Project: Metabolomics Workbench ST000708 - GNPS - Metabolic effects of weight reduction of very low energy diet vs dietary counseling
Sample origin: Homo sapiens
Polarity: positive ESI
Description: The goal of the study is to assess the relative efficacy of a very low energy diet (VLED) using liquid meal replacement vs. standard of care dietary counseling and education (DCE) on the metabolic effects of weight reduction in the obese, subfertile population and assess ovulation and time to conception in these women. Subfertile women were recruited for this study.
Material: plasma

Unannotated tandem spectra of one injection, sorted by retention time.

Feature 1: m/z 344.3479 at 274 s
- intense (above 30% of base peak): 344.350, 327.077
- moderate (5-30%): 327.005, 174.989, 98.984, 250.999, 215.028, 152.061
- faint (below 5%): 251.047, 153.069

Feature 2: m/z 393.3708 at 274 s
- intense (above 30% of base peak): 149.022, 150.025, 151.028, 393.366
- moderate (5-30%): 168.036, 281.167, 109.100, 169.043, 167.032, 71.087

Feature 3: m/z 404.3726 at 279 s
- intense (above 30% of base peak): 369.336, 387.350
- moderate (5-30%): 404.367, 295.297, 313.310
- faint (below 5%): 369.270, 281.054, 184.066, 109.099, 85.105

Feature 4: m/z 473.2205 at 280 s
- intense (above 30% of base peak): 417.157, 473.222
- moderate (5-30%): 361.098, 147.020
- faint (below 5%): 361.194, 305.033, 165.030, 147.117, 229.000, 159.021

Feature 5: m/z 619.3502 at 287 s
- intense (above 30% of base peak): 619.351, 431.129
- moderate (5-30%): 95.098

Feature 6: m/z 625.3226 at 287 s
- intense (above 30% of base peak): 565.249, 625.320
- moderate (5-30%): 509.187, 512.193, 453.121, 513.190
- faint (below 5%): 565.295, 223.047, 335.187, 513.204

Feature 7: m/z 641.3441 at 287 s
- intense (above 30% of base peak): 624.318
- moderate (5-30%): 641.347, 512.197, 568.257, 511.190
- faint (below 5%): 567.244, 623.324, 455.126, 336.183

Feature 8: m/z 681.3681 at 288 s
- intense (above 30% of base peak): 621.310
- moderate (5-30%): 509.186, 565.247, 453.123, 335.176, 681.373
- faint (below 5%): 279.113, 223.050, 271.206

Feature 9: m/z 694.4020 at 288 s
- intense (above 30% of base peak): 694.397
- moderate (5-30%): 621.306, 579.535, 565.255, 579.509, 74.098
- faint (below 5%): 634.393, 74.106, 397.060, 184.074

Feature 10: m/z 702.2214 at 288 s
- intense (above 30% of base peak): 644.301, 702.224, 371.101, 184.073
- moderate (5-30%): 355.063, 429.082, 341.014, 644.272, 445.116, 355.078

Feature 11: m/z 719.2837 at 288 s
- intense (above 30% of base peak): 719.291, 184.072, 701.551, 465.338
- moderate (5-30%): 184.094, 125.002, 660.942
- faint (below 5%): 717.269, 666.522, 659.290

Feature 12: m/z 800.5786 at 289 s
- intense (above 30% of base peak): 782.568, 800.578
- moderate (5-30%): 184.073

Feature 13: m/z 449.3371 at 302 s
- intense (above 30% of base peak): 449.340, 59.062
- moderate (5-30%): 184.071, 59.073, 431.403
- faint (below 5%): 407.227, 419.292, 414.304, 84.085, 328.986

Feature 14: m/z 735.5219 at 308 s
- intense (above 30% of base peak): 735.519, 697.524
- moderate (5-30%): 705.510, 638.452, 514.453, 675.966, 459.773, 444.214
- faint (below 5%): 676.481, 654.418

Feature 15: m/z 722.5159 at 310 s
- intense (above 30% of base peak): 722.520
- moderate (5-30%): 359.256, 184.073, 364.262
- faint (below 5%): 663.463, 663.396, 705.455, 539.387, 720.194, 664.476

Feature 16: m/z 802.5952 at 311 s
- intense (above 30% of base peak): 784.586, 802.597
- moderate (5-30%): 184.073

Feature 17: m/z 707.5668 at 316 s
- intense (above 30% of base peak): 707.565
- moderate (5-30%): 648.493, 524.499
- faint (below 5%): 494.490, 518.497, 500.484, 705.314, 184.076

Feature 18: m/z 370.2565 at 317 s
- intense (above 30% of base peak): 370.256
- moderate (5-30%): 162.947, 361.251, 222.018, 262.255, 353.327, 184.079
- faint (below 5%): 136.929, 118.923, 67.053

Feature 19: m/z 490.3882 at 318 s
- intense (above 30% of base peak): 100.115, 490.382
- moderate (5-30%): 165.087, 391.277
- faint (below 5%): 55.057

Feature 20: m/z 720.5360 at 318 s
- intense (above 30% of base peak): 720.531
- moderate (5-30%): 500.481, 518.490, 690.992
- faint (below 5%): 680.433, 184.073, 461.787, 718.236, 501.494, 654.413

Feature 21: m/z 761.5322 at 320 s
- intense (above 30% of base peak): 723.546, 219.173, 184.073, 731.526, 744.452
- moderate (5-30%): 664.478, 664.450, 632.344, 688.406, 632.322

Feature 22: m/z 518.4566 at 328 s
- intense (above 30% of base peak): 518.459, 88.112
- moderate (5-30%): 431.356
- faint (below 5%): 435.214, 431.327

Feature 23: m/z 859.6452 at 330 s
- intense (above 30% of base peak): 413.267, 859.639
- moderate (5-30%): 469.367

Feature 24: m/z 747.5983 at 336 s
- intense (above 30% of base peak): 747.597
- moderate (5-30%): 184.072
- faint (below 5%): 729.502, 729.578, 465.341, 741.525, 741.550, 729.687, 742.521, 742.563

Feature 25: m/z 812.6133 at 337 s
- intense (above 30% of base peak): 812.610, 794.605, 754.544
- moderate (5-30%): 184.073
- faint (below 5%): 752.534, 693.447, 776.515, 752.503, 717.444, 794.658

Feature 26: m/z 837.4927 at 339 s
- intense (above 30% of base peak): 837.500, 752.521
- moderate (5-30%): 819.605, 577.521, 569.443, 693.436
- faint (below 5%): 693.467, 184.077, 779.531, 777.515

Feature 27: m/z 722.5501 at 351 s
- intense (above 30% of base peak): 722.548
- moderate (5-30%): 502.501, 693.011, 520.507
- faint (below 5%): 682.451, 280.273, 462.792, 720.250, 346.012, 184.069

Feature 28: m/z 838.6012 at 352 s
- intense (above 30% of base peak): 780.558
- moderate (5-30%): 184.073, 820.626

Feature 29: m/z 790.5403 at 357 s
- intense (above 30% of base peak): 790.536
- moderate (5-30%): 607.471, 731.464
- faint (below 5%): 184.071, 707.537, 649.508, 585.484, 778.532, 146.981

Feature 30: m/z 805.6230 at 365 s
- intense (above 30% of base peak): 746.475, 622.485
- moderate (5-30%): 184.072, 600.503, 621.489, 745.473, 782.568
- faint (below 5%): 146.981

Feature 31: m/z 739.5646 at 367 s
- intense (above 30% of base peak): 739.571
- moderate (5-30%): 680.494, 556.506
- faint (below 5%): 598.493, 550.493, 732.560, 534.515, 737.209

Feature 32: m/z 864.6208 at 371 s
- intense (above 30% of base peak): 806.571, 864.617
- moderate (5-30%): 846.632, 184.074
- faint (below 5%): 782.553, 781.552

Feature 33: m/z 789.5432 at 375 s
- intense (above 30% of base peak): 789.545
- moderate (5-30%): 184.073, 772.547, 478.325, 757.557
- faint (below 5%): 526.324, 502.329, 661.420, 718.456, 757.587

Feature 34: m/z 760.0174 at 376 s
- intense (above 30% of base peak): 184.072
- moderate (5-30%): 185.075, 124.999
- faint (below 5%): 757.148, 186.076, 86.097

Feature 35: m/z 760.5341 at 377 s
- intense (above 30% of base peak): 184.072, 185.075
- moderate (5-30%): 186.077, 758.150, 124.999
- faint (below 5%): 86.097

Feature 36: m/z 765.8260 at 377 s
- intense (above 30% of base peak): 580.536, 624.506, 579.532
- moderate (5-30%): 623.496
- faint (below 5%): 625.528, 576.513, 748.549, 341.286, 184.067, 763.061

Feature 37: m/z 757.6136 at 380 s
- intense (above 30% of base peak): 184.072
- moderate (5-30%): 185.077

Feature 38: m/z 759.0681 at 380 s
- intense (above 30% of base peak): 184.073
- moderate (5-30%): 185.075, 124.999, 757.150
- faint (below 5%): 756.150, 86.097

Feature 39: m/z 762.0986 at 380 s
- intense (above 30% of base peak): 184.073, 185.075, 186.077
- moderate (5-30%): 187.080, 759.579
- faint (below 5%): 621.481, 760.142, 719.465, 124.999

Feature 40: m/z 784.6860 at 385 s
- intense (above 30% of base peak): 184.072
- moderate (5-30%): 782.082, 124.999, 184.961
- faint (below 5%): 522.355, 86.097, 185.167, 184.856, 601.519, 185.072

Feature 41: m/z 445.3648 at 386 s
- intense (above 30% of base peak): 445.370
- moderate (5-30%): 417.372, 403.363, 385.347, 399.362, 137.059, 347.288, 207.139, 427.359, 235.170

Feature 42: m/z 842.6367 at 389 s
- intense (above 30% of base peak): 784.583, 842.642
- moderate (5-30%): 184.072
- faint (below 5%): 759.579

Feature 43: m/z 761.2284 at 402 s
- intense (above 30% of base peak): 184.073, 185.075
- moderate (5-30%): 759.161, 125.000
- faint (below 5%): 86.098, 497.341

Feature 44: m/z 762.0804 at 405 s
- intense (above 30% of base peak): 184.073
- moderate (5-30%): 185.076
- faint (below 5%): 186.077, 124.999, 759.164

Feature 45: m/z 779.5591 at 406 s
- intense (above 30% of base peak): 779.561
- moderate (5-30%): 504.346, 478.333, 720.525, 577.514
- faint (below 5%): 596.527, 651.440, 666.283, 739.448, 638.549

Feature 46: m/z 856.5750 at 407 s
- intense (above 30% of base peak): 856.582
- moderate (5-30%): 797.508, 673.517
- faint (below 5%): 853.851, 798.586

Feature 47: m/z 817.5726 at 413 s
- intense (above 30% of base peak): 817.578
- moderate (5-30%): 800.583, 184.074, 785.599
- faint (below 5%): 506.356, 526.331, 675.444, 758.521, 502.337, 502.319

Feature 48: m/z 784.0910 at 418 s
- intense (above 30% of base peak): 184.072
- faint (below 5%): 185.076

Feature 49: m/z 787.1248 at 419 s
- intense (above 30% of base peak): 184.072
- moderate (5-30%): 185.075, 785.089
- faint (below 5%): 124.999, 784.093, 86.097

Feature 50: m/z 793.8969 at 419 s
- intense (above 30% of base peak): 734.540, 184.073, 787.616, 653.542, 610.545
- moderate (5-30%): 786.589, 787.583, 652.545, 653.570, 185.075

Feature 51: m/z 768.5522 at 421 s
- intense (above 30% of base peak): 627.535, 768.560
- moderate (5-30%): 341.304
- faint (below 5%): 184.073

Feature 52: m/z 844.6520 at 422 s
- intense (above 30% of base peak): 786.600
- moderate (5-30%): 184.072

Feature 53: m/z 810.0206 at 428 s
- intense (above 30% of base peak): 184.072
- moderate (5-30%): 626.520, 750.526, 750.496
- faint (below 5%): 808.010, 751.497, 604.532, 524.368, 124.998

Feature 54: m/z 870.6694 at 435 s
- intense (above 30% of base peak): 812.615
- moderate (5-30%): 184.072

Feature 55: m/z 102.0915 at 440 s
- intense (above 30% of base peak): 60.048, 102.093
- moderate (5-30%): 60.084
- faint (below 5%): 58.069

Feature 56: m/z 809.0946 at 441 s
- intense (above 30% of base peak): 809.091, 625.565, 749.555, 184.074, 750.488, 750.562, 748.555
- moderate (5-30%): 749.607, 807.590, 627.528

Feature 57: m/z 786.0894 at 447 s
- intense (above 30% of base peak): 184.072
- faint (below 5%): 185.076

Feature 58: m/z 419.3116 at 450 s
- intense (above 30% of base peak): 419.312, 149.023
- moderate (5-30%): 162.945, 293.172, 71.089, 250.263, 384.306, 222.009
- faint (below 5%): 57.071, 275.165

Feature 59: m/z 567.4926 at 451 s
- intense (above 30% of base peak): 549.489
- moderate (5-30%): 285.244, 339.289, 313.275, 311.262, 549.526
- faint (below 5%): 236.236, 265.265, 85.103, 211.209

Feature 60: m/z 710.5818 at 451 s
- intense (above 30% of base peak): 710.578, 549.487
- moderate (5-30%): 465.350, 675.539, 521.455, 389.303, 493.398, 439.338, 369.367, 411.314
